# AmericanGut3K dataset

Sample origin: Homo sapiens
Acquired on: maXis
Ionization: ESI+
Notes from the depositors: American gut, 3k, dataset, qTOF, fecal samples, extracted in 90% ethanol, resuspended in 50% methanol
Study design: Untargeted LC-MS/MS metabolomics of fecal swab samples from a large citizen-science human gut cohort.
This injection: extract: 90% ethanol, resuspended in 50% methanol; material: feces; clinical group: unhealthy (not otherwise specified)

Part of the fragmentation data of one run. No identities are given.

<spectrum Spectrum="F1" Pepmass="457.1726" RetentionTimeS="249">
<peaks>
<ion mass="110.0699" height="20"/>
<ion mass="122.0699" height="14"/>
<ion mass="123.0778" height="13"/>
<ion mass="253.1102" height="31"/>
<ion mass="271.1038" height="7"/>
<ion mass="281.1043" height="58"/>
<ion mass="282.1039" height="17"/>
<ion mass="297.1191" height="14"/>
<ion mass="314.0862" height="93"/>
<ion mass="315.0884" height="13"/>
<ion mass="435.1809" height="11"/>
<ion mass="454.2923" height="74"/>
<ion mass="455.2935" height="37"/>
<ion mass="457.1746" height="100"/>
</peaks>
</spectrum>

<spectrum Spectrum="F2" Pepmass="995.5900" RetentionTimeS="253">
<peaks>
<ion mass="185.1273" height="10"/>
<ion mass="339.2664" height="16"/>
<ion mass="412.2894" height="14"/>
<ion mass="414.3002" height="100"/>
<ion mass="415.3020" height="46"/>
<ion mass="430.2888" height="19"/>
<ion mass="432.3120" height="48"/>
<ion mass="433.3130" height="16"/>
<ion mass="450.3235" height="12"/>
<ion mass="466.3160" height="9"/>
<ion mass="531.2739" height="11"/>
<ion mass="915.6198" height="22"/>
<ion mass="916.6412" height="11"/>
<ion mass="917.6487" height="9"/>
</peaks>
</spectrum>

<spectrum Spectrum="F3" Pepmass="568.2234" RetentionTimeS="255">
<peaks>
<ion mass="89.0571" height="14"/>
<ion mass="393.2281" height="11"/>
<ion mass="397.2439" height="8"/>
<ion mass="408.2472" height="17"/>
<ion mass="414.3056" height="11"/>
<ion mass="426.2615" height="10"/>
<ion mass="452.2478" height="35"/>
<ion mass="470.2534" height="66"/>
<ion mass="471.2673" height="19"/>
<ion mass="488.2696" height="98"/>
<ion mass="489.2733" height="18"/>
<ion mass="506.2871" height="14"/>
<ion mass="507.2735" height="9"/>
<ion mass="568.2265" height="100"/>
</peaks>
</spectrum>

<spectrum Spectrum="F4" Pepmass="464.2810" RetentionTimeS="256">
<peaks>
<ion mass="76.0350" height="12"/>
<ion mass="141.0652" height="12"/>
<ion mass="155.0798" height="13"/>
<ion mass="205.1652" height="14"/>
<ion mass="209.0723" height="13"/>
<ion mass="216.1859" height="22"/>
<ion mass="300.1422" height="15"/>
<ion mass="337.2592" height="17"/>
<ion mass="353.2456" height="13"/>
<ion mass="412.2748" height="14"/>
<ion mass="430.2957" height="31"/>
<ion mass="430.7096" height="12"/>
<ion mass="453.2707" height="14"/>
<ion mass="464.2869" height="100"/>
</peaks>
</spectrum>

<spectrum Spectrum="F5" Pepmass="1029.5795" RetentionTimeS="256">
<peaks>
<ion mass="123.0787" height="6"/>
<ion mass="213.1717" height="6"/>
<ion mass="339.2715" height="14"/>
<ion mass="414.3011" height="100"/>
<ion mass="415.3029" height="27"/>
<ion mass="432.3088" height="40"/>
<ion mass="433.3063" height="10"/>
<ion mass="454.3044" height="11"/>
<ion mass="464.2809" height="15"/>
<ion mass="465.2856" height="6"/>
<ion mass="530.2739" height="9"/>
<ion mass="949.6216" height="14"/>
<ion mass="950.6359" height="9"/>
<ion mass="1029.5786" height="5"/>
</peaks>
</spectrum>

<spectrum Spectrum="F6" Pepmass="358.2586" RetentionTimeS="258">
<peaks>
<ion mass="81.0655" height="11"/>
<ion mass="95.0845" height="25"/>
<ion mass="123.0214" height="23"/>
<ion mass="124.0259" height="16"/>
<ion mass="137.1307" height="32"/>
<ion mass="140.0072" height="11"/>
<ion mass="140.0993" height="10"/>
<ion mass="158.0176" height="10"/>
<ion mass="165.0700" height="14"/>
<ion mass="184.1996" height="10"/>
<ion mass="193.0495" height="26"/>
<ion mass="193.1300" height="12"/>
<ion mass="356.2405" height="15"/>
<ion mass="358.2549" height="100"/>
</peaks>
</spectrum>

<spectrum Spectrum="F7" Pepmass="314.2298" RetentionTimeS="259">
<peaks>
<ion mass="85.0272" height="32"/>
<ion mass="123.1186" height="3"/>
<ion mass="133.1001" height="3"/>
<ion mass="151.1130" height="5"/>
<ion mass="157.0523" height="5"/>
<ion mass="200.1723" height="3"/>
<ion mass="253.1403" height="11"/>
<ion mass="254.1428" height="4"/>
<ion mass="255.1581" height="15"/>
<ion mass="255.2355" height="3"/>
<ion mass="292.1263" height="3"/>
<ion mass="311.7997" height="3"/>
<ion mass="312.2165" height="30"/>
<ion mass="314.2312" height="100"/>
</peaks>
</spectrum>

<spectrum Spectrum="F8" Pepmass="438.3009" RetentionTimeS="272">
<peaks>
<ion mass="85.0670" height="11"/>
<ion mass="123.0823" height="7"/>
<ion mass="135.1167" height="6"/>
<ion mass="166.0869" height="9"/>
<ion mass="171.1225" height="10"/>
<ion mass="175.0201" height="6"/>
<ion mass="185.1335" height="7"/>
<ion mass="192.0669" height="7"/>
<ion mass="225.0908" height="6"/>
<ion mass="226.1161" height="8"/>
<ion mass="299.1340" height="9"/>
<ion mass="404.9857" height="5"/>
<ion mass="415.1164" height="8"/>
<ion mass="438.2952" height="100"/>
</peaks>
</spectrum>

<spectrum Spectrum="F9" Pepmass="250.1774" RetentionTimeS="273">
<peaks>
<ion mass="115.0760" height="8"/>
<ion mass="121.0959" height="10"/>
<ion mass="174.1024" height="9"/>
<ion mass="226.0612" height="15"/>
<ion mass="236.1124" height="6"/>
<ion mass="250.1799" height="100"/>
</peaks>
</spectrum>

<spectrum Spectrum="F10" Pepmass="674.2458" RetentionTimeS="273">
<peaks>
<ion mass="80.0524" height="13"/>
<ion mass="87.0428" height="13"/>
<ion mass="89.0582" height="75"/>
<ion mass="102.0655" height="22"/>
<ion mass="124.0802" height="19"/>
<ion mass="133.0843" height="100"/>
<ion mass="146.0922" height="25"/>
<ion mass="155.0975" height="25"/>
<ion mass="166.0907" height="11"/>
<ion mass="177.1104" height="57"/>
<ion mass="190.1176" height="12"/>
<ion mass="199.1241" height="15"/>
<ion mass="221.1360" height="23"/>
<ion mass="243.1485" height="14"/>
</peaks>
</spectrum>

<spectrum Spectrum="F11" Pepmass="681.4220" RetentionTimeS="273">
<peaks>
<ion mass="80.0538" height="27"/>
<ion mass="87.0434" height="11"/>
<ion mass="89.0579" height="63"/>
<ion mass="102.0662" height="31"/>
<ion mass="124.0795" height="32"/>
<ion mass="133.0845" height="100"/>
<ion mass="144.0764" height="18"/>
<ion mass="146.0920" height="35"/>
<ion mass="155.0988" height="26"/>
<ion mass="175.0926" height="13"/>
<ion mass="177.1101" height="53"/>
<ion mass="188.0993" height="14"/>
<ion mass="190.1167" height="19"/>
<ion mass="243.1490" height="19"/>
</peaks>
</spectrum>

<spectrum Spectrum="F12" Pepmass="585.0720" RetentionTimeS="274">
<peaks>
<ion mass="80.0542" height="34"/>
<ion mass="87.0443" height="12"/>
<ion mass="89.0584" height="80"/>
<ion mass="102.0648" height="30"/>
<ion mass="124.0783" height="61"/>
<ion mass="133.0845" height="100"/>
<ion mass="146.0929" height="46"/>
<ion mass="155.0988" height="13"/>
<ion mass="168.1074" height="15"/>
<ion mass="177.1104" height="44"/>
<ion mass="190.1235" height="13"/>
<ion mass="210.1160" height="13"/>
<ion mass="221.1374" height="46"/>
<ion mass="265.1645" height="17"/>
</peaks>
</spectrum>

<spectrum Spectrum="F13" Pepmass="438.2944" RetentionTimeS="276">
<peaks>
<ion mass="83.0864" height="8"/>
<ion mass="109.0657" height="7"/>
<ion mass="124.0816" height="11"/>
<ion mass="134.0031" height="7"/>
<ion mass="134.0896" height="6"/>
<ion mass="175.1409" height="6"/>
<ion mass="238.1810" height="7"/>
<ion mass="278.1517" height="6"/>
<ion mass="297.1272" height="9"/>
<ion mass="359.1481" height="6"/>
<ion mass="397.2666" height="15"/>
<ion mass="406.8666" height="8"/>
<ion mass="432.1785" height="6"/>
<ion mass="438.2983" height="100"/>
</peaks>
</spectrum>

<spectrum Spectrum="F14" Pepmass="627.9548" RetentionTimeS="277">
<peaks>
<ion mass="80.0540" height="27"/>
<ion mass="87.0404" height="14"/>
<ion mass="89.0581" height="100"/>
<ion mass="102.0640" height="18"/>
<ion mass="124.0820" height="32"/>
<ion mass="133.0842" height="87"/>
<ion mass="144.0736" height="16"/>
<ion mass="146.0917" height="16"/>
<ion mass="155.0984" height="13"/>
<ion mass="168.1071" height="28"/>
<ion mass="175.0931" height="11"/>
<ion mass="177.1105" height="46"/>
<ion mass="221.1412" height="26"/>
<ion mass="287.1779" height="12"/>
</peaks>
</spectrum>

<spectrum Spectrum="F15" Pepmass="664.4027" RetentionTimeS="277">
<peaks>
<ion mass="80.0540" height="32"/>
<ion mass="87.0415" height="16"/>
<ion mass="89.0580" height="73"/>
<ion mass="102.0679" height="41"/>
<ion mass="124.0796" height="42"/>
<ion mass="131.0683" height="25"/>
<ion mass="133.0840" height="100"/>
<ion mass="144.0743" height="14"/>
<ion mass="146.0927" height="27"/>
<ion mass="155.0994" height="21"/>
<ion mass="168.1044" height="28"/>
<ion mass="177.1107" height="63"/>
<ion mass="199.1257" height="13"/>
<ion mass="221.1374" height="43"/>
</peaks>
</spectrum>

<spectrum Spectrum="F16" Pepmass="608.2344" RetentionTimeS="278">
<peaks>
<ion mass="89.0590" height="70"/>
<ion mass="124.0787" height="27"/>
<ion mass="133.0841" height="100"/>
<ion mass="144.0752" height="15"/>
<ion mass="146.0942" height="52"/>
<ion mass="155.0988" height="15"/>
<ion mass="166.0878" height="16"/>
<ion mass="168.1057" height="14"/>
<ion mass="177.1108" height="99"/>
<ion mass="190.1185" height="14"/>
<ion mass="199.1202" height="22"/>
<ion mass="210.1165" height="15"/>
<ion mass="221.1370" height="15"/>
<ion mass="297.1237" height="14"/>
</peaks>
</spectrum>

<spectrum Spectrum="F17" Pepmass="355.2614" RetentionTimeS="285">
<peaks>
<ion mass="86.0729" height="10"/>
<ion mass="117.0682" height="7"/>
<ion mass="133.0990" height="9"/>
<ion mass="175.0762" height="7"/>
<ion mass="185.0300" height="10"/>
<ion mass="212.1581" height="9"/>
<ion mass="241.1559" height="9"/>
<ion mass="247.1607" height="9"/>
<ion mass="293.1121" height="8"/>
<ion mass="302.0506" height="7"/>
<ion mass="310.2767" height="9"/>
<ion mass="315.1927" height="8"/>
<ion mass="337.1753" height="8"/>
<ion mass="355.2568" height="100"/>
</peaks>
</spectrum>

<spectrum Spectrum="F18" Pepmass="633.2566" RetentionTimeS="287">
<peaks>
<ion mass="162.0760" height="4"/>
<ion mass="225.1028" height="6"/>
<ion mass="233.0876" height="5"/>
<ion mass="237.1060" height="5"/>
<ion mass="255.1159" height="5"/>
<ion mass="271.1400" height="5"/>
<ion mass="286.1285" height="6"/>
<ion mass="299.1385" height="52"/>
<ion mass="300.1408" height="6"/>
<ion mass="301.1256" height="4"/>
<ion mass="315.1278" height="5"/>
<ion mass="427.1567" height="10"/>
<ion mass="429.1588" height="7"/>
<ion mass="633.2561" height="100"/>
</peaks>
</spectrum>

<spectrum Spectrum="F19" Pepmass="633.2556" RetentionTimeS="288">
<peaks>
<ion mass="190.0840" height="5"/>
<ion mass="191.7775" height="5"/>
<ion mass="199.1274" height="5"/>
<ion mass="204.0847" height="7"/>
<ion mass="225.1013" height="7"/>
<ion mass="239.1191" height="8"/>
<ion mass="271.1419" height="8"/>
<ion mass="299.1379" height="40"/>
<ion mass="300.1397" height="7"/>
<ion mass="383.3288" height="5"/>
<ion mass="429.1601" height="5"/>
<ion mass="459.3383" height="7"/>
<ion mass="597.2513" height="5"/>
<ion mass="633.2552" height="100"/>
</peaks>
</spectrum>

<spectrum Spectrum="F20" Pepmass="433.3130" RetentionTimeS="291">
<peaks>
<ion mass="76.0380" height="6"/>
<ion mass="121.0989" height="5"/>
<ion mass="147.1153" height="7"/>
<ion mass="158.0780" height="10"/>
<ion mass="161.1306" height="7"/>
<ion mass="175.1467" height="6"/>
<ion mass="201.1620" height="9"/>
<ion mass="213.1634" height="6"/>
<ion mass="215.1785" height="8"/>
<ion mass="321.2556" height="10"/>
<ion mass="339.2656" height="21"/>
<ion mass="414.2993" height="100"/>
<ion mass="415.3011" height="23"/>
<ion mass="416.3039" height="5"/>
</peaks>
</spectrum>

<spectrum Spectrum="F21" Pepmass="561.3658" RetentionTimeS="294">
<peaks>
<ion mass="97.1042" height="34"/>
<ion mass="141.0195" height="37"/>
<ion mass="145.0990" height="54"/>
<ion mass="159.0270" height="36"/>
<ion mass="255.0044" height="38"/>
<ion mass="257.2145" height="51"/>
<ion mass="317.2225" height="36"/>
<ion mass="317.3172" height="35"/>
<ion mass="385.3427" height="100"/>
<ion mass="406.9597" height="37"/>
<ion mass="461.5540" height="39"/>
<ion mass="461.7701" height="35"/>
<ion mass="518.3168" height="44"/>
<ion mass="558.4271" height="46"/>
</peaks>
</spectrum>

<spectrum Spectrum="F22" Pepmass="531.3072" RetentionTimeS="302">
<peaks>
<ion mass="85.0242" height="8"/>
<ion mass="93.0665" height="10"/>
<ion mass="157.1185" height="11"/>
<ion mass="167.0667" height="10"/>
<ion mass="201.1591" height="8"/>
<ion mass="229.1598" height="10"/>
<ion mass="257.1193" height="8"/>
<ion mass="314.0901" height="9"/>
<ion mass="325.1153" height="9"/>
<ion mass="339.1776" height="8"/>
<ion mass="411.2435" height="9"/>
<ion mass="487.0008" height="9"/>
<ion mass="519.1952" height="9"/>
<ion mass="531.3038" height="100"/>
</peaks>
</spectrum>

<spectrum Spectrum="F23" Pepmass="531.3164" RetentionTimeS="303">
<peaks>
<ion mass="85.0302" height="77"/>
<ion mass="131.0008" height="83"/>
<ion mass="143.1631" height="60"/>
<ion mass="209.1952" height="60"/>
<ion mass="217.1583" height="90"/>
<ion mass="229.1564" height="94"/>
<ion mass="321.2098" height="66"/>
<ion mass="334.1169" height="94"/>
<ion mass="373.7503" height="100"/>
<ion mass="391.1521" height="64"/>
<ion mass="415.1781" height="79"/>
<ion mass="455.3280" height="70"/>
<ion mass="471.6855" height="64"/>
<ion mass="496.7114" height="62"/>
</peaks>
</spectrum>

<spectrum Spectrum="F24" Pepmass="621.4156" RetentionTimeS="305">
<peaks>
<ion mass="212.9159" height="9"/>
<ion mass="227.9248" height="12"/>
<ion mass="245.9354" height="14"/>
<ion mass="247.9305" height="12"/>
<ion mass="331.9533" height="17"/>
<ion mass="393.9689" height="13"/>
<ion mass="413.9727" height="12"/>
<ion mass="455.9838" height="18"/>
<ion mass="475.9956" height="10"/>
<ion mass="477.9890" height="15"/>
<ion mass="540.0077" height="38"/>
<ion mass="558.0197" height="21"/>
<ion mass="619.3528" height="10"/>
<ion mass="621.4174" height="100"/>
</peaks>
</spectrum>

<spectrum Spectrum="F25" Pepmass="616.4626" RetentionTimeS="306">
<peaks>
<ion mass="89.0577" height="21"/>
<ion mass="117.0891" height="66"/>
<ion mass="175.1277" height="21"/>
<ion mass="233.1799" height="27"/>
<ion mass="246.9244" height="21"/>
<ion mass="267.9378" height="27"/>
<ion mass="290.9230" height="19"/>
<ion mass="321.1461" height="28"/>
<ion mass="331.9648" height="19"/>
<ion mass="475.9984" height="22"/>
<ion mass="540.0056" height="34"/>
<ion mass="599.4399" height="20"/>
<ion mass="600.4467" height="20"/>
<ion mass="616.4694" height="100"/>
</peaks>
</spectrum>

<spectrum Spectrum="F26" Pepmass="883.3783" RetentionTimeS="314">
<peaks>
<ion mass="123.0785" height="17"/>
<ion mass="189.1351" height="9"/>
<ion mass="272.1090" height="10"/>
<ion mass="273.1171" height="10"/>
<ion mass="299.1342" height="62"/>
<ion mass="579.2337" height="17"/>
<ion mass="583.2539" height="9"/>
<ion mass="584.2549" height="31"/>
<ion mass="597.2512" height="35"/>
<ion mass="598.2500" height="20"/>
<ion mass="669.2798" height="10"/>
<ion mass="867.4151" height="11"/>
<ion mass="881.3564" height="10"/>
<ion mass="883.3809" height="100"/>
</peaks>
</spectrum>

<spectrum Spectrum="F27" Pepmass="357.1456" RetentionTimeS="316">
<peaks>
<ion mass="107.0849" height="7"/>
<ion mass="109.0978" height="8"/>
<ion mass="111.1165" height="8"/>
<ion mass="121.0634" height="9"/>
<ion mass="130.0890" height="7"/>
<ion mass="151.0787" height="9"/>
<ion mass="226.9842" height="7"/>
<ion mass="331.1825" height="8"/>
<ion mass="339.2333" height="10"/>
<ion mass="340.2348" height="8"/>
<ion mass="341.9524" height="7"/>
<ion mass="350.2017" height="7"/>
<ion mass="355.2209" height="7"/>
<ion mass="357.1465" height="100"/>
</peaks>
</spectrum>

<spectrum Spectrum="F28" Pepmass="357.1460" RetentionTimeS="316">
<peaks>
<ion mass="97.1003" height="8"/>
<ion mass="105.0657" height="9"/>
<ion mass="109.1066" height="8"/>
<ion mass="117.0383" height="6"/>
<ion mass="159.0091" height="6"/>
<ion mass="194.9506" height="6"/>
<ion mass="210.1046" height="6"/>
<ion mass="275.9612" height="6"/>
<ion mass="314.1904" height="8"/>
<ion mass="317.1796" height="6"/>
<ion mass="333.1917" height="8"/>
<ion mass="337.2155" height="6"/>
<ion mass="338.6566" height="8"/>
<ion mass="357.1424" height="100"/>
</peaks>
</spectrum>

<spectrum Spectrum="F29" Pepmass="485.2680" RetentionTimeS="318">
<peaks>
<ion mass="145.1000" height="6"/>
<ion mass="162.1109" height="100"/>
<ion mass="163.1102" height="8"/>
<ion mass="291.2068" height="6"/>
<ion mass="331.1978" height="6"/>
<ion mass="351.1497" height="8"/>
<ion mass="357.1468" height="9"/>
<ion mass="358.1465" height="9"/>
<ion mass="395.0815" height="6"/>
<ion mass="405.1575" height="6"/>
<ion mass="426.1945" height="22"/>
<ion mass="428.1777" height="7"/>
<ion mass="451.4235" height="6"/>
<ion mass="485.2690" height="55"/>
</peaks>
</spectrum>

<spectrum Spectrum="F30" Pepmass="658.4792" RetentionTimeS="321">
<peaks>
<ion mass="117.0909" height="100"/>
<ion mass="118.0920" height="13"/>
<ion mass="155.0993" height="14"/>
<ion mass="175.1299" height="55"/>
<ion mass="177.1371" height="12"/>
<ion mass="233.1788" height="24"/>
<ion mass="241.1327" height="13"/>
<ion mass="291.2197" height="16"/>
<ion mass="292.2187" height="15"/>
<ion mass="310.1938" height="12"/>
<ion mass="313.2280" height="12"/>
<ion mass="343.1357" height="28"/>
<ion mass="626.7931" height="12"/>
<ion mass="655.3560" height="13"/>
</peaks>
</spectrum>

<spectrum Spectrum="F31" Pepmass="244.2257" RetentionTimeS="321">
<peaks>
<ion mass="141.0644" height="6"/>
<ion mass="141.1255" height="7"/>
<ion mass="184.2021" height="21"/>
<ion mass="202.2138" height="100"/>
<ion mass="203.2200" height="21"/>
<ion mass="204.0856" height="8"/>
<ion mass="223.0928" height="12"/>
<ion mass="244.2291" height="89"/>
</peaks>
</spectrum>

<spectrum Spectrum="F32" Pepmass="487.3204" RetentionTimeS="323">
<peaks>
<ion mass="131.0834" height="11"/>
<ion mass="135.1148" height="14"/>
<ion mass="145.1002" height="15"/>
<ion mass="151.0268" height="9"/>
<ion mass="151.1058" height="9"/>
<ion mass="162.1068" height="13"/>
<ion mass="419.1718" height="22"/>
<ion mass="420.1864" height="9"/>
<ion mass="427.2441" height="13"/>
<ion mass="442.1827" height="15"/>
<ion mass="444.1516" height="16"/>
<ion mass="453.8958" height="10"/>
<ion mass="462.1881" height="12"/>
<ion mass="487.3250" height="100"/>
</peaks>
</spectrum>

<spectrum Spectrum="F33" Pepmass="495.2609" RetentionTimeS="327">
<peaks>
<ion mass="175.1469" height="38"/>
<ion mass="184.0706" height="13"/>
<ion mass="235.1728" height="14"/>
<ion mass="315.1903" height="10"/>
<ion mass="355.2073" height="10"/>
<ion mass="373.1877" height="12"/>
<ion mass="375.2242" height="16"/>
<ion mass="377.1980" height="9"/>
<ion mass="415.2292" height="9"/>
<ion mass="430.1471" height="11"/>
<ion mass="468.1831" height="11"/>
<ion mass="471.1900" height="11"/>
<ion mass="493.2480" height="17"/>
<ion mass="495.2557" height="100"/>
</peaks>
</spectrum>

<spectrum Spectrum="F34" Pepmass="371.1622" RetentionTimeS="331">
<peaks>
<ion mass="83.0834" height="9"/>
<ion mass="85.0304" height="15"/>
<ion mass="89.0608" height="7"/>
<ion mass="129.0741" height="7"/>
<ion mass="133.0878" height="10"/>
<ion mass="244.1412" height="12"/>
<ion mass="295.2213" height="7"/>
<ion mass="299.1458" height="8"/>
<ion mass="327.1878" height="8"/>
<ion mass="346.2101" height="14"/>
<ion mass="354.3252" height="13"/>
<ion mass="369.2451" height="9"/>
<ion mass="369.2786" height="15"/>
<ion mass="371.1606" height="100"/>
</peaks>
</spectrum>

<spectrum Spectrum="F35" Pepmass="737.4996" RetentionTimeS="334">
<peaks>
<ion mass="117.0935" height="6"/>
<ion mass="239.1237" height="6"/>
<ion mass="253.1096" height="7"/>
<ion mass="271.1642" height="7"/>
<ion mass="352.0806" height="6"/>
<ion mass="402.1799" height="6"/>
<ion mass="407.3128" height="7"/>
<ion mass="471.1793" height="6"/>
<ion mass="499.3176" height="7"/>
<ion mass="560.2499" height="10"/>
<ion mass="636.2369" height="7"/>
<ion mass="680.3322" height="9"/>
<ion mass="717.3084" height="6"/>
<ion mass="737.5081" height="100"/>
</peaks>
</spectrum>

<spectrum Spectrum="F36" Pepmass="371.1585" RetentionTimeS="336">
<peaks>
<ion mass="83.0502" height="8"/>
<ion mass="85.0263" height="10"/>
<ion mass="134.0859" height="6"/>
<ion mass="135.1102" height="7"/>
<ion mass="149.1279" height="8"/>
<ion mass="180.0823" height="6"/>
<ion mass="191.1363" height="9"/>
<ion mass="217.9980" height="8"/>
<ion mass="291.0468" height="7"/>
<ion mass="337.2270" height="8"/>
<ion mass="346.2118" height="10"/>
<ion mass="348.9954" height="8"/>
<ion mass="369.2837" height="19"/>
<ion mass="371.1615" height="100"/>
</peaks>
</spectrum>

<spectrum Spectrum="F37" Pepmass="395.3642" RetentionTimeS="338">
<peaks>
<ion mass="132.1047" height="7"/>
<ion mass="169.1533" height="6"/>
<ion mass="171.1198" height="8"/>
<ion mass="190.1696" height="7"/>
<ion mass="197.2012" height="29"/>
<ion mass="198.1851" height="10"/>
<ion mass="245.1264" height="7"/>
<ion mass="324.0807" height="11"/>
<ion mass="377.2904" height="9"/>
<ion mass="377.3492" height="24"/>
<ion mass="393.2016" height="10"/>
<ion mass="393.2817" height="12"/>
<ion mass="393.3047" height="17"/>
<ion mass="395.3661" height="100"/>
</peaks>
</spectrum>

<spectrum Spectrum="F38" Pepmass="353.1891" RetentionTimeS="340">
<peaks>
<ion mass="83.0835" height="3"/>
<ion mass="86.0966" height="5"/>
<ion mass="95.0835" height="10"/>
<ion mass="122.0305" height="4"/>
<ion mass="151.1466" height="9"/>
<ion mass="211.1706" height="4"/>
<ion mass="293.1745" height="13"/>
<ion mass="309.8459" height="5"/>
<ion mass="313.1842" height="5"/>
<ion mass="331.2017" height="4"/>
<ion mass="331.2466" height="4"/>
<ion mass="331.3087" height="5"/>
<ion mass="336.3017" height="4"/>
<ion mass="353.1916" height="100"/>
</peaks>
</spectrum>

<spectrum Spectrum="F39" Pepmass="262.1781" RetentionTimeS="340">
<peaks>
<ion mass="85.0415" height="7"/>
<ion mass="133.9549" height="4"/>
<ion mass="150.1326" height="4"/>
<ion mass="174.0856" height="9"/>
<ion mass="178.0963" height="3"/>
<ion mass="188.1091" height="5"/>
<ion mass="215.1128" height="3"/>
<ion mass="229.1425" height="36"/>
<ion mass="230.1450" height="12"/>
<ion mass="244.1040" height="6"/>
<ion mass="244.1669" height="67"/>
<ion mass="245.1688" height="18"/>
<ion mass="246.1732" height="4"/>
<ion mass="262.1775" height="100"/>
</peaks>
</spectrum>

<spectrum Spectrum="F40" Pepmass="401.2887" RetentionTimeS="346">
<peaks>
<ion mass="110.0946" height="11"/>
<ion mass="144.0647" height="9"/>
<ion mass="166.0703" height="11"/>
<ion mass="187.0748" height="9"/>
<ion mass="216.0638" height="10"/>
<ion mass="217.1911" height="9"/>
<ion mass="239.2055" height="11"/>
<ion mass="246.0956" height="9"/>
<ion mass="261.1048" height="13"/>
<ion mass="355.8597" height="12"/>
<ion mass="382.3460" height="8"/>
<ion mass="384.1695" height="9"/>
<ion mass="399.2837" height="9"/>
<ion mass="401.2901" height="100"/>
</peaks>
</spectrum>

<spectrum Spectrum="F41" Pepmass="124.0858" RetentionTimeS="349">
<peaks>
<ion mass="83.0602" height="6"/>
<ion mass="108.0930" height="4"/>
<ion mass="115.9596" height="6"/>
<ion mass="124.0850" height="100"/>
</peaks>
</spectrum>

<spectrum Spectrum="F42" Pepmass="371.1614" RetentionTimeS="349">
<peaks>
<ion mass="84.0801" height="9"/>
<ion mass="85.0278" height="9"/>
<ion mass="89.0576" height="9"/>
<ion mass="130.0661" height="7"/>
<ion mass="137.0959" height="7"/>
<ion mass="179.1424" height="10"/>
<ion mass="191.9886" height="8"/>
<ion mass="219.2062" height="11"/>
<ion mass="233.1943" height="8"/>
<ion mass="243.1996" height="7"/>
<ion mass="293.2014" height="7"/>
<ion mass="327.1401" height="9"/>
<ion mass="369.3525" height="8"/>
<ion mass="371.1634" height="100"/>
</peaks>
</spectrum>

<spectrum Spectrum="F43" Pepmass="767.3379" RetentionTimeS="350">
<peaks>
<ion mass="106.0761" height="10"/>
<ion mass="271.2149" height="9"/>
<ion mass="467.2358" height="13"/>
<ion mass="510.8364" height="12"/>
<ion mass="647.2972" height="9"/>
<ion mass="648.3742" height="10"/>
<ion mass="701.3047" height="10"/>
<ion mass="704.4149" height="9"/>
<ion mass="707.3099" height="20"/>
<ion mass="708.3328" height="11"/>
<ion mass="711.3284" height="9"/>
<ion mass="729.3940" height="16"/>
<ion mass="759.9207" height="12"/>
<ion mass="767.3493" height="100"/>
</peaks>
</spectrum>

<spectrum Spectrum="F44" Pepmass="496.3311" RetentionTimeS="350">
<peaks>
<ion mass="81.0682" height="5"/>
<ion mass="86.0998" height="6"/>
<ion mass="95.0835" height="5"/>
<ion mass="124.0852" height="5"/>
<ion mass="125.0009" height="9"/>
<ion mass="131.0674" height="5"/>
<ion mass="184.0710" height="100"/>
<ion mass="219.0256" height="5"/>
<ion mass="245.1543" height="6"/>
<ion mass="287.1357" height="5"/>
<ion mass="401.1815" height="6"/>
<ion mass="419.1735" height="10"/>
<ion mass="435.2303" height="6"/>
<ion mass="437.2639" height="8"/>
</peaks>
</spectrum>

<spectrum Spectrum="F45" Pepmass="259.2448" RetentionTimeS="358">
<peaks>
<ion mass="85.0970" height="6"/>
<ion mass="90.0552" height="3"/>
<ion mass="146.9012" height="3"/>
<ion mass="147.0639" height="6"/>
<ion mass="176.9786" height="5"/>
<ion mass="178.8929" height="4"/>
<ion mass="212.2353" height="8"/>
<ion mass="216.9281" height="3"/>
<ion mass="230.2465" height="100"/>
<ion mass="231.2501" height="17"/>
<ion mass="232.2550" height="5"/>
<ion mass="240.2311" height="53"/>
<ion mass="241.2387" height="14"/>
<ion mass="259.2447" height="51"/>
</peaks>
</spectrum>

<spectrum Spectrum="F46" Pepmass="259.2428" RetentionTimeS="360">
<peaks>
<ion mass="100.0726" height="2"/>
<ion mass="122.8379" height="2"/>
<ion mass="128.0046" height="3"/>
<ion mass="158.0695" height="2"/>
<ion mass="212.2359" height="5"/>
<ion mass="213.2336" height="4"/>
<ion mass="217.1205" height="2"/>
<ion mass="230.1589" height="2"/>
<ion mass="230.2460" height="100"/>
<ion mass="231.2501" height="10"/>
<ion mass="240.2345" height="18"/>
<ion mass="241.2296" height="6"/>
<ion mass="257.1476" height="2"/>
<ion mass="259.2441" height="22"/>
</peaks>
</spectrum>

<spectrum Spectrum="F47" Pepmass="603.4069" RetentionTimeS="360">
<peaks>
<ion mass="131.0825" height="19"/>
<ion mass="134.1048" height="7"/>
<ion mass="145.1001" height="12"/>
<ion mass="149.1298" height="8"/>
<ion mass="159.1141" height="7"/>
<ion mass="229.1979" height="8"/>
<ion mass="289.2122" height="12"/>
<ion mass="470.2807" height="9"/>
<ion mass="529.2977" height="14"/>
<ion mass="530.3031" height="10"/>
<ion mass="541.2973" height="7"/>
<ion mass="547.2928" height="9"/>
<ion mass="601.3950" height="14"/>
<ion mass="603.4116" height="100"/>
</peaks>
</spectrum>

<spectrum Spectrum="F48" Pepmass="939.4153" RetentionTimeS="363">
<peaks>
<ion mass="175.1454" height="10"/>
<ion mass="181.1014" height="11"/>
<ion mass="199.1206" height="11"/>
<ion mass="221.1537" height="15"/>
<ion mass="377.2533" height="11"/>
<ion mass="519.2667" height="19"/>
<ion mass="530.7321" height="17"/>
<ion mass="550.3130" height="10"/>
<ion mass="765.8940" height="12"/>
<ion mass="842.2657" height="11"/>
<ion mass="879.3951" height="16"/>
<ion mass="904.2945" height="15"/>
<ion mass="937.4769" height="11"/>
<ion mass="939.4218" height="100"/>
</peaks>
</spectrum>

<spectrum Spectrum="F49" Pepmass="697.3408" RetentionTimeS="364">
<peaks>
<ion mass="133.0877" height="12"/>
<ion mass="177.1101" height="10"/>
<ion mass="395.2516" height="10"/>
<ion mass="515.2995" height="14"/>
<ion mass="553.5378" height="10"/>
<ion mass="575.3115" height="22"/>
<ion mass="577.2936" height="12"/>
<ion mass="579.3129" height="10"/>
<ion mass="635.3402" height="31"/>
<ion mass="637.3282" height="38"/>
<ion mass="638.3253" height="12"/>
<ion mass="639.3261" height="10"/>
<ion mass="695.3540" height="61"/>
<ion mass="697.3464" height="100"/>
</peaks>
</spectrum>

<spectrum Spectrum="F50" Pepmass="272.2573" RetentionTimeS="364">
<peaks>
<ion mass="87.0430" height="3"/>
<ion mass="93.0440" height="4"/>
<ion mass="105.0009" height="4"/>
<ion mass="139.1447" height="3"/>
<ion mass="162.1103" height="3"/>
<ion mass="179.0845" height="4"/>
<ion mass="212.2358" height="17"/>
<ion mass="213.2436" height="3"/>
<ion mass="228.2310" height="3"/>
<ion mass="230.1383" height="3"/>
<ion mass="230.2489" height="75"/>
<ion mass="231.2536" height="6"/>
<ion mass="254.2448" height="8"/>
<ion mass="272.2549" height="100"/>
</peaks>
</spectrum>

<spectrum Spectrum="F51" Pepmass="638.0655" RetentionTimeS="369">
<peaks>
<ion mass="85.0979" height="23"/>
<ion mass="89.0576" height="54"/>
<ion mass="124.0801" height="34"/>
<ion mass="127.1469" height="21"/>
<ion mass="133.0841" height="100"/>
<ion mass="165.0872" height="18"/>
<ion mass="166.0879" height="34"/>
<ion mass="177.1093" height="26"/>
<ion mass="199.1257" height="23"/>
<ion mass="210.1153" height="30"/>
<ion mass="221.1362" height="22"/>
<ion mass="291.2281" height="22"/>
<ion mass="451.2299" height="28"/>
<ion mass="636.4132" height="42"/>
</peaks>
</spectrum>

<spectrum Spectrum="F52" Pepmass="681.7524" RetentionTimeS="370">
<peaks>
<ion mass="85.1006" height="34"/>
<ion mass="87.0418" height="32"/>
<ion mass="89.0576" height="70"/>
<ion mass="133.0832" height="72"/>
<ion mass="166.0901" height="21"/>
<ion mass="177.1098" height="61"/>
<ion mass="221.1413" height="36"/>
<ion mass="247.2043" height="41"/>
<ion mass="291.2314" height="39"/>
<ion mass="674.4272" height="23"/>
<ion mass="674.7698" height="33"/>
<ion mass="679.4606" height="20"/>
<ion mass="680.0934" height="59"/>
<ion mass="681.7531" height="100"/>
</peaks>
</spectrum>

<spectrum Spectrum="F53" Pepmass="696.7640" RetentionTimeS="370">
<peaks>
<ion mass="87.0425" height="16"/>
<ion mass="89.0572" height="48"/>
<ion mass="127.1472" height="22"/>
<ion mass="133.0847" height="57"/>
<ion mass="177.1123" height="21"/>
<ion mass="210.1171" height="17"/>
<ion mass="221.1404" height="16"/>
<ion mass="407.2039" height="15"/>
<ion mass="577.2973" height="22"/>
<ion mass="637.3137" height="30"/>
<ion mass="689.4337" height="18"/>
<ion mass="694.7682" height="30"/>
<ion mass="695.1104" height="51"/>
<ion mass="696.7601" height="100"/>
</peaks>
</spectrum>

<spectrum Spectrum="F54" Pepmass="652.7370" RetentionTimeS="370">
<peaks>
<ion mass="85.1003" height="16"/>
<ion mass="89.0574" height="63"/>
<ion mass="131.0688" height="17"/>
<ion mass="133.0839" height="69"/>
<ion mass="144.0772" height="14"/>
<ion mass="166.0895" height="14"/>
<ion mass="177.1113" height="29"/>
<ion mass="188.0993" height="18"/>
<ion mass="221.1397" height="14"/>
<ion mass="291.2333" height="19"/>
<ion mass="647.0505" height="15"/>
<ion mass="650.7484" height="64"/>
<ion mass="651.0816" height="58"/>
<ion mass="652.7336" height="100"/>
</peaks>
</spectrum>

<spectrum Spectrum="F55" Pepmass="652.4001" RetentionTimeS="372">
<peaks>
<ion mass="80.0544" height="18"/>
<ion mass="87.0415" height="18"/>
<ion mass="89.0584" height="90"/>
<ion mass="133.0846" height="93"/>
<ion mass="144.0779" height="24"/>
<ion mass="177.1104" height="38"/>
<ion mass="221.1401" height="25"/>
<ion mass="247.2068" height="38"/>
<ion mass="291.2321" height="27"/>
<ion mass="451.2270" height="26"/>
<ion mass="495.2573" height="23"/>
<ion mass="647.0522" height="19"/>
<ion mass="650.7493" height="26"/>
<ion mass="652.4034" height="100"/>
</peaks>
</spectrum>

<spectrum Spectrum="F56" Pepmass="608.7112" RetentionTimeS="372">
<peaks>
<ion mass="89.0577" height="100"/>
<ion mass="121.0635" height="35"/>
<ion mass="127.1463" height="26"/>
<ion mass="133.0838" height="68"/>
<ion mass="166.0887" height="34"/>
<ion mass="177.1105" height="51"/>
<ion mass="221.1370" height="33"/>
<ion mass="254.1448" height="25"/>
<ion mass="291.2286" height="36"/>
<ion mass="333.2122" height="25"/>
<ion mass="602.6963" height="31"/>
<ion mass="606.7210" height="25"/>
<ion mass="607.0543" height="25"/>
<ion mass="608.7085" height="98"/>
</peaks>
</spectrum>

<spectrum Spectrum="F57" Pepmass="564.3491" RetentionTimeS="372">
<peaks>
<ion mass="85.0996" height="33"/>
<ion mass="87.0423" height="22"/>
<ion mass="89.0581" height="100"/>
<ion mass="121.0631" height="29"/>
<ion mass="127.1474" height="22"/>
<ion mass="133.0840" height="88"/>
<ion mass="166.0895" height="27"/>
<ion mass="177.1104" height="63"/>
<ion mass="210.1134" height="22"/>
<ion mass="221.1386" height="24"/>
<ion mass="247.2049" height="26"/>
<ion mass="495.2599" height="23"/>
<ion mass="558.6746" height="24"/>
<ion mass="564.3427" height="39"/>
</peaks>
</spectrum>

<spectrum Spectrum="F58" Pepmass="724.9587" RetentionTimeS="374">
<peaks>
<ion mass="87.0422" height="11"/>
<ion mass="89.0581" height="35"/>
<ion mass="133.0839" height="60"/>
<ion mass="144.0755" height="12"/>
<ion mass="155.0967" height="12"/>
<ion mass="177.1111" height="38"/>
<ion mass="221.1363" height="20"/>
<ion mass="247.2008" height="17"/>
<ion mass="265.1638" height="13"/>
<ion mass="291.2321" height="18"/>
<ion mass="716.4505" height="11"/>
<ion mass="722.4825" height="39"/>
<ion mass="722.9835" height="29"/>
<ion mass="724.9579" height="100"/>
</peaks>
</spectrum>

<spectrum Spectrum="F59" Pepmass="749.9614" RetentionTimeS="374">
<peaks>
<ion mass="89.0577" height="20"/>
<ion mass="133.0841" height="20"/>
<ion mass="177.1100" height="12"/>
<ion mass="199.1231" height="6"/>
<ion mass="221.1356" height="10"/>
<ion mass="247.2035" height="9"/>
<ion mass="265.1634" height="8"/>
<ion mass="291.2319" height="8"/>
<ion mass="738.4619" height="8"/>
<ion mass="738.9633" height="6"/>
<ion mass="746.9741" height="76"/>
<ion mass="747.4760" height="64"/>
<ion mass="747.9771" height="43"/>
<ion mass="749.9522" height="100"/>
</peaks>
</spectrum>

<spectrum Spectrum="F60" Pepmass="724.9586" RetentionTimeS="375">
<peaks>
<ion mass="87.0432" height="7"/>
<ion mass="89.0584" height="16"/>
<ion mass="133.0844" height="29"/>
<ion mass="177.1110" height="18"/>
<ion mass="199.1247" height="5"/>
<ion mass="243.1532" height="8"/>
<ion mass="247.2043" height="7"/>
<ion mass="265.1663" height="6"/>
<ion mass="291.2305" height="8"/>
<ion mass="716.4456" height="9"/>
<ion mass="716.9485" height="7"/>
<ion mass="722.4838" height="38"/>
<ion mass="722.9828" height="25"/>
<ion mass="724.9615" height="100"/>
</peaks>
</spectrum>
